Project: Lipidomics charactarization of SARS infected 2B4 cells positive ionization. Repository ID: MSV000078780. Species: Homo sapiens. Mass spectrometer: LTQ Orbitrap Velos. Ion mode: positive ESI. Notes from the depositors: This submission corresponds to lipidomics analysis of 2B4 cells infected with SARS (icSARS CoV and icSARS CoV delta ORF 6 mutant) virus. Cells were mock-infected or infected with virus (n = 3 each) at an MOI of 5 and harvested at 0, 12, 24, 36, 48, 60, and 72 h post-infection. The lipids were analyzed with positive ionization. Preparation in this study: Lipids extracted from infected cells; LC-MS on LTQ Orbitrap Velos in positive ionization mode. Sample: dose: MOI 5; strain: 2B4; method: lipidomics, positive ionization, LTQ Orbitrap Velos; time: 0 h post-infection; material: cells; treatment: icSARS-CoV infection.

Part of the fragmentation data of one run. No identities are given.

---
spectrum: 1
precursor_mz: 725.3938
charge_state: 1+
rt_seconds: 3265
m_z: [333.343,339.994,351.340,364.276,708.289]
abundance: [2448,1934,10000,422,5942]

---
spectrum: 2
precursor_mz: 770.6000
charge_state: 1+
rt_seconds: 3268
m_z: [184.001,390.273,627.566,628.622,629.554,710.751,711.533,727.474,752.586]
abundance: [7451,486,459,638,10000,415,8892,746,419]

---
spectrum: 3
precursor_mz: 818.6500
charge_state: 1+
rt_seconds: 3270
m_z: [184.010,184.986,186.014,434.342,633.580,677.690,759.551,775.639,800.677]
abundance: [10000,2104,737,1011,3450,558,1677,408,427]

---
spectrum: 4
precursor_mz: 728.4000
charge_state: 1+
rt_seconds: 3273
m_z: [334.344,339.276,351.333,352.338,353.345,390.284,392.275,669.492,710.479,711.365]
abundance: [2178,2075,2681,7974,1925,10000,5571,1875,3274,7871]

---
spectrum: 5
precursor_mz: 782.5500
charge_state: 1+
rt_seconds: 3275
m_z: [184.033,390.269,391.303,392.286,599.537,602.608,620.622,641.598,723.533,764.637]
abundance: [3037,781,1276,3411,1818,2859,1157,10000,9121,1024]

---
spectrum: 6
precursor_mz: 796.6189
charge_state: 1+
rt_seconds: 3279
m_z: [184.025,655.598,736.633,737.575,753.555,796.618]
abundance: [9111,8311,620,10000,1068,450]

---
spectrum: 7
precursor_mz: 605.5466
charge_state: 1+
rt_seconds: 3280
m_z: [247.171,265.209,267.202,321.236,341.257,531.504,549.442,586.618,587.592,605.555]
abundance: [948,4531,1730,1017,543,886,640,1053,1973,10000]

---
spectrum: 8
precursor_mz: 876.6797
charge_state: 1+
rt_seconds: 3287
m_z: [183.976,577.499,603.635,691.620,735.642,876.686]
abundance: [10000,1147,495,1213,7266,2029]

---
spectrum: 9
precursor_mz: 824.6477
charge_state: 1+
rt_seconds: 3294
m_z: [184.016,551.553,625.534,639.601,643.638,644.639,683.589,764.594,765.553,824.655]
abundance: [10000,528,550,548,573,570,5781,795,1337,1130]

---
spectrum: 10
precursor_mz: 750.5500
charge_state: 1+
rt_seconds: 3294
m_z: [184.010,185.014,361.266,364.237,387.279,390.258,392.268,609.557,626.608,732.557]
abundance: [5742,1854,1704,10000,4282,6543,3047,1372,2524,3130]

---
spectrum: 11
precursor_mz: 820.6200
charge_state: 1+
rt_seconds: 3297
m_z: [184.011,185.000,361.249,460.347,549.570,635.594,679.601,761.571,762.643,802.625]
abundance: [7827,452,1583,10000,1366,852,2072,1840,402,1718]

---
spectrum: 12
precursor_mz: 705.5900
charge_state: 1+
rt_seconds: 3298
m_z: [184.020,184.993,364.238,392.286,393.306,564.553,687.595]
abundance: [10000,639,487,1283,1263,467,1338]

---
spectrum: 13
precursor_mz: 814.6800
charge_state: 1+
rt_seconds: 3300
m_z: [184.003,184.973,629.553,796.680]
abundance: [10000,947,2104,1667]

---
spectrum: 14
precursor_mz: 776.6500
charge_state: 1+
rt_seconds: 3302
m_z: [184.005,185.007,385.251,390.260,392.273,577.532,591.548,635.605,652.606,758.567]
abundance: [7295,1837,3611,1810,10000,796,1816,7642,1198,1870]

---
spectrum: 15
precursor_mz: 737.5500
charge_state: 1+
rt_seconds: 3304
m_z: [146.981,155.009,184.072,185.076,186.077]
abundance: [1069,594,10000,2744,2181]

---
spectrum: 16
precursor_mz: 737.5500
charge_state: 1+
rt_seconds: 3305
m_z: [184.028,185.015,263.302,591.600,613.573,614.624,663.529,702.609,719.566,720.507]
abundance: [4380,1711,1962,9688,10000,1724,2329,2749,2106,2590]

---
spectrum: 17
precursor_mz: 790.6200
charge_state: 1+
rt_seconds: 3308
m_z: [184.036,185.015,605.580,649.530]
abundance: [10000,1203,8491,1144]

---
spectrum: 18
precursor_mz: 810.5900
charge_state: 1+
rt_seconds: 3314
m_z: [184.002,393.265,625.540,627.550,629.612,630.625,669.607,750.582,751.550,792.664]
abundance: [5557,774,1021,1537,693,1066,869,4209,10000,832]

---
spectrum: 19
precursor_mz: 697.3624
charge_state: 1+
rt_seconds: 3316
m_z: [305.264,311.314,323.284,339.955,573.488,599.497,641.516,678.678,679.648,680.344]
abundance: [1270,625,10000,1854,1447,710,4167,541,4678,6724]

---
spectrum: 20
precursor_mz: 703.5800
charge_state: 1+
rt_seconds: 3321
m_z: [184.011,339.259,340.261,364.248,365.245,685.577]
abundance: [10000,802,953,3296,3086,2463]

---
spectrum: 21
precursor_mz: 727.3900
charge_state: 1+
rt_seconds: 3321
m_z: [333.415,351.315,352.344,353.403,364.226,365.269,586.557,668.583,709.651,710.404]
abundance: [2703,9561,3472,6616,7007,6245,3367,9121,5366,10000]

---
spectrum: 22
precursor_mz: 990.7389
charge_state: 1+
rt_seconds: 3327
m_z: [444.374,518.693,630.573,718.928,810.925,838.725,854.587,879.487,972.873,973.906]
abundance: [1685,1725,4138,1575,2691,3178,4124,1654,10000,1768]

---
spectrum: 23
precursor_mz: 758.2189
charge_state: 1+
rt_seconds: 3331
m_z: [149.044,184.073,221.084,225.042,281.050,299.061,341.016,355.069,359.027,415.035]
abundance: [4961,10000,3069,2460,5977,9517,3184,3403,6685,3877]

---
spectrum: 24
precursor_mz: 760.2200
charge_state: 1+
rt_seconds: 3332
m_z: [184.053,281.039,282.035,283.023,429.089,430.088,431.087,503.106,504.157,505.114]
abundance: [10000,1809,792,1023,670,455,996,937,898,2325]

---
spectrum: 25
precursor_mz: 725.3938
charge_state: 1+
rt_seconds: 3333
m_z: [333.315,339.985,351.325,361.246,362.272,364.249,365.250,666.519,707.507,708.352]
abundance: [2485,1908,10000,959,1381,4497,3560,2073,2322,5566]

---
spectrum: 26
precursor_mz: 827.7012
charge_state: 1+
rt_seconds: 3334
m_z: [183.997,184.988,627.578,628.565,685.645,686.625,809.698,827.708]
abundance: [10000,412,529,3672,404,3916,2147,440]

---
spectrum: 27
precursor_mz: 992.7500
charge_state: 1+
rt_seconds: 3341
m_z: [649.631,650.833,691.917,843.694,856.557,857.658,957.697,966.827,974.688,975.799]
abundance: [2164,1199,1458,1638,10000,2214,1815,1632,2311,5010]

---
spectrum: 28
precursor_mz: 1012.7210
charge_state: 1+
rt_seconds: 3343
m_z: [850.706,851.716]
abundance: [10000,5143]

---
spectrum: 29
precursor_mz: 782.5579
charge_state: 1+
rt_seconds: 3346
m_z: [184.023,363.293,391.345,392.310,420.349,599.559,602.650,641.629,723.536,764.643]
abundance: [2524,745,1120,2954,2593,1835,732,1964,10000,895]

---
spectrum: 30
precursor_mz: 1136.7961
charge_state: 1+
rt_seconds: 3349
m_z: [632.703,650.729,794.830,956.828,974.730,1118.830,1119.735]
abundance: [3928,601,461,679,1040,10000,454]

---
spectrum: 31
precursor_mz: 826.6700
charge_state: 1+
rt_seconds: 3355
m_z: [184.014,627.549,684.656,685.620,767.521,826.679]
abundance: [8110,10000,558,7573,744,463]

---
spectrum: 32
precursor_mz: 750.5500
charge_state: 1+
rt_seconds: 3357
m_z: [184.072,185.076,186.077]
abundance: [10000,2443,1110]

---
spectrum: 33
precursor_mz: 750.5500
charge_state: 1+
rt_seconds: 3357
m_z: [184.040,185.048,359.258,361.265,364.251,387.279,390.284,392.302,609.569,732.546]
abundance: [3188,959,716,1646,10000,4556,6670,2720,1830,3398]

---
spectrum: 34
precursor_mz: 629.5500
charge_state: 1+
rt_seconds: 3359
m_z: [264.217,265.219,271.195,289.216,341.267,342.283,343.273,345.251,611.569,612.575]
abundance: [9609,2457,1075,649,10000,4495,2228,2334,1583,695]

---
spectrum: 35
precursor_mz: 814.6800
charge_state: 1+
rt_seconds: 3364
m_z: [183.989,184.982,629.563,673.607,754.576,755.549,796.669]
abundance: [10000,834,4404,3452,857,770,1534]

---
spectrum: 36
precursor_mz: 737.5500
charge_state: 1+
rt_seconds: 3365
m_z: [109.102,146.981,155.009,184.073,185.076,186.077]
abundance: [457,1388,886,10000,3999,2421]

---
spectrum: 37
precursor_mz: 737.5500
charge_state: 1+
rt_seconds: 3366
m_z: [183.999,185.008,186.058,263.179,591.644,613.577,663.515,702.592,719.428,720.586]
abundance: [6450,2769,1927,4895,9419,10000,2445,5591,3591,3118]

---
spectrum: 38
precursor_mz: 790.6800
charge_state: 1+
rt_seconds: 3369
m_z: [184.025,185.017,605.577,649.554,772.682]
abundance: [10000,1403,5986,762,626]

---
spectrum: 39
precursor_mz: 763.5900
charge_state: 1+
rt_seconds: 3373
m_z: [184.006,185.017,185.995,578.519]
abundance: [10000,2637,1123,3176]

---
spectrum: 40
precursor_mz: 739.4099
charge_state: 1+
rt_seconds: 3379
m_z: [265.233,339.935,347.346,365.349,378.260,379.285,598.600,603.516,721.626,722.411]
abundance: [833,1667,2412,10000,938,797,579,804,1599,4788]

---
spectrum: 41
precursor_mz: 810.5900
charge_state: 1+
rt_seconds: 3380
m_z: [184.013,420.313,421.314,625.547,627.552,630.648,648.641,669.608,750.605,751.555]
abundance: [5889,1090,1790,1420,1649,2676,1235,2791,2323,10000]

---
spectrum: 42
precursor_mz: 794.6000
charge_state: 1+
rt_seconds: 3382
m_z: [183.972,434.315,523.538,614.635,653.560,670.610,735.522]
abundance: [9482,668,629,437,10000,492,4519]

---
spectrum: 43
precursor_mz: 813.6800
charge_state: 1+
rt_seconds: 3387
m_z: [184.058,628.591,753.654,754.623,795.711]
abundance: [10000,4104,2377,1614,2382]

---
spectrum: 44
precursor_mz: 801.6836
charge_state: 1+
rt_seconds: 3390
m_z: [184.049,185.033,603.588,661.654,759.591,784.715]
abundance: [10000,1385,501,762,878,1776]

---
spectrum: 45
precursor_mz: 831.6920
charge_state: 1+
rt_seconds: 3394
m_z: [184.012,669.672,772.615,773.643,788.615,813.710]
abundance: [10000,2827,624,1093,652,3909]

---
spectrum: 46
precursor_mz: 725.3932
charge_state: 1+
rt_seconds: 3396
m_z: [333.342,351.315,361.258,362.258,364.247,365.245,666.501,669.515,707.590,708.395]
abundance: [1708,8047,2537,3003,10000,7842,6084,4116,4041,4490]

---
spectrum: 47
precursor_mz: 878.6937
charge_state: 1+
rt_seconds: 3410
m_z: [184.015,737.657,761.656]
abundance: [10000,769,464]

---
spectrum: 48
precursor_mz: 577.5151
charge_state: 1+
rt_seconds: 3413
m_z: [149.060,151.104,237.255,239.209,247.227,265.219,321.270,503.538,559.558,577.510]
abundance: [308,320,452,1726,846,3337,1127,666,590,10000]

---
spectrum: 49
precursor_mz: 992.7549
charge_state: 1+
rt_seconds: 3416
m_z: [650.762,663.673,668.661,723.509,830.745,856.622,974.806,975.733]
abundance: [555,457,10000,432,4031,1009,1388,1247]

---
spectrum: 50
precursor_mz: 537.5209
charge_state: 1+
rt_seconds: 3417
m_z: [141.051,155.095,169.141,225.170,239.203,263.242,281.239,297.237,504.114,519.997]
abundance: [1521,2185,1617,3748,1458,2837,10000,2756,2035,9727]

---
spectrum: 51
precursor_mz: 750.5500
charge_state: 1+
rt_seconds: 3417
m_z: [184.073,185.076,186.077,361.272,364.258,387.287]
abundance: [10000,2341,1069,444,507,1785]

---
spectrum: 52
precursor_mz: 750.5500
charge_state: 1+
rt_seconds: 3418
m_z: [184.002,361.247,364.227,365.225,387.266,390.249,392.283,609.523,626.584,732.554]
abundance: [1996,1499,10000,652,4307,6572,2551,1591,584,3408]

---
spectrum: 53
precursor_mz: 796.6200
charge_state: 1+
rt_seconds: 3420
m_z: [184.021,420.327,523.467,551.450,616.649,634.627,655.598,737.583,753.514,779.551]
abundance: [10000,621,955,662,2642,1151,7036,7964,618,571]

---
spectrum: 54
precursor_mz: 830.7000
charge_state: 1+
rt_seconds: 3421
m_z: [184.009,184.971,446.402,631.587,668.658,689.669,771.527,787.570,788.607,812.684]
abundance: [10000,2101,635,600,4241,763,1503,1453,696,5918]

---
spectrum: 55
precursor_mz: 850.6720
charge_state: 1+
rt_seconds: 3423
m_z: [124.999,184.073,484.322,670.609,688.618,850.671]
abundance: [94,2096,357,86,212,10000]

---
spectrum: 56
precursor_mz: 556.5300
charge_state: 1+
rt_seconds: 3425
m_z: [244.168,270.278,271.281,272.284,284.265,299.312,300.315,311.293,312.297,313.299]
abundance: [4302,7357,10000,5008,4200,5686,3533,3541,7078,5973]

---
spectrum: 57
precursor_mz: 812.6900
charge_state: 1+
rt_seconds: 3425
m_z: [620.676,627.591,630.697,631.675,632.650,633.650,634.666,648.684,649.657,650.639]
abundance: [518,968,2004,8130,10000,963,1077,882,3667,4299]

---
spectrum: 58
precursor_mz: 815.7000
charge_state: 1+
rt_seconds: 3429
m_z: [184.011,185.014,630.586,674.647,797.732]
abundance: [10000,533,1812,496,1169]

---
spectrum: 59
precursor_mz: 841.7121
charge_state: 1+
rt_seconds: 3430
m_z: [184.017,656.613,717.664,823.737]
abundance: [10000,1726,476,3240]

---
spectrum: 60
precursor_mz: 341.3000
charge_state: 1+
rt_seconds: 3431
m_z: [81.101,95.087,97.085,109.105,111.095,123.088,266.236,267.252,285.248,341.303]
abundance: [1948,2468,2827,2122,1785,1938,2146,5981,10000,3809]
